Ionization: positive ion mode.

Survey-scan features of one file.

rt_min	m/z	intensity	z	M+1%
1.67	169.972	1.1e2	-	-
1.67	186.977	1.0e2	-	-
1.67	258.976	6.5e1	-	-
1.67	233.964	5.2e1	-	-
1.67	217.953	4.6e1	-	-
1.68	411.010	1.6e2	-	-
1.69	277.028	1.0e2	-	-
1.69	171.967	6.6e1	-	-
1.69	258.981	4.8e1	-	-
1.71	185.969	8.1e1	-	-
1.71	255.991	8.0e1	-	-
1.71	261.054	7.7e1	-	-
1.71	139.983	6.3e1	-	-
1.73	142.989	6.0e1	-	-
1.75	186.970	1.5e2	-	-
1.76	270.094	6.9e1	-	-
1.77	341.025	6.7e1	-	-
1.78	281.043	4.9e1	-	-
1.78	114.959	6.8e1	-	-
1.79	413.034	9.0e1	-	-
1.80	287.959	4.4e1	-	-
1.82	383.040	5.7e1	-	-
1.83	312.125	8.3e1	-	-
1.83	482.104	7.0e1	-	-
1.83	165.051	6.8e1	-	-
1.84	182.079	1.5e2	1	12
1.84	292.978	5.6e1	-	-
1.84	307.073	1.9e2	2	30
1.84	171.987	1.6e2	-	-
1.84	101.021	1.3e2	-	-
1.84	289.971	7.6e1	-	-
1.85	173.984	8.0e1	-	-
1.86	241.151	7.7e1	-	-
1.86	166.070	5.0e1	-	-
1.89	186.981	8.5e1	-	-
1.93	380.837	4.3e1	-	-
1.94	383.833	5.4e1	-	-
1.94	382.834	5.2e1	-	-
1.95	142.991	5.9e1	-	-
1.95	149.931	4.3e1	-	-
1.95	210.057	1.3e2	-	-
1.95	192.048	9.9e1	-	-
1.95	160.077	9.4e1	-	-
1.95	372.111	8.7e1	-	-
1.95	428.025	6.2e1	-	-
1.96	425.022	6.9e1	-	-
1.98	147.046	4.8e1	-	-
1.99	128.950	6.2e1	-	-
2.01	154.965	7.3e1	-	-
2.01	380.831	4.7e1	-	-
2.01	137.964	4.6e1	-	-
2.03	140.950	6.1e1	-	-
2.04	140.993	1.4e2	-	-
2.04	140.032	8.4e1	-	-
2.05	139.986	7.7e1	-	-
2.05	100.011	4.4e1	-	-
2.05	380.839	4.3e1	-	-
2.06	117.959	1.4e2	-	-
2.06	149.934	5.7e1	-	-
2.06	382.834	5.5e1	-	-
2.06	149.928	4.8e1	-	-
2.07	113.963	1.1e2	-	-
2.08	186.969	1.4e2	-	-
2.09	158.960	1.5e2	-	-
2.09	138.976	6.9e1	-	-
2.10	100.506	1.8e2	-	-
2.10	182.962	6.4e1	-	-
2.11	262.965	4.9e1	-	-
2.12	180.085	1.3e2	-	-
2.13	342.136	1.3e2	-	-
2.13	199.924	8.2e1	-	-
2.13	282.937	7.0e1	-	-
2.14	197.926	1.6e2	-	-
2.14	517.887	6.3e1	-	-
2.14	452.036	4.9e1	-	-
2.14	168.965	4.8e1	-	-
2.15	215.460	1.4e2	-	-
2.15	169.965	1.3e2	-	-
2.15	238.955	1.0e2	-	-
2.15	399.923	8.4e1	-	-
2.15	285.894	7.1e1	-	-
2.15	407.877	4.5e1	-	-
2.16	479.923	1.8e2	-	-
2.16	241.931	1.8e2	-	-
2.16	374.898	1.7e2	-	-
2.16	294.933	1.6e2	-	-
2.16	331.924	1.5e2	1	26
2.16	403.917	1.2e2	-	-
2.16	450.043	1.1e2	-	-
2.16	376.896	1.1e2	-	-
2.16	379.926	8.6e1	-	-
2.16	350.980	8.6e1	-	-
2.16	525.928	8.3e1	-	-
2.16	287.897	8.2e1	-	-
2.16	283.001	6.7e1	-	-
2.16	454.935	6.0e1	-	-
2.16	507.952	5.6e1	-	-
2.16	625.802	5.0e1	-	-
2.16	527.922	5.0e1	-	-
2.16	380.928	4.8e1	-	-
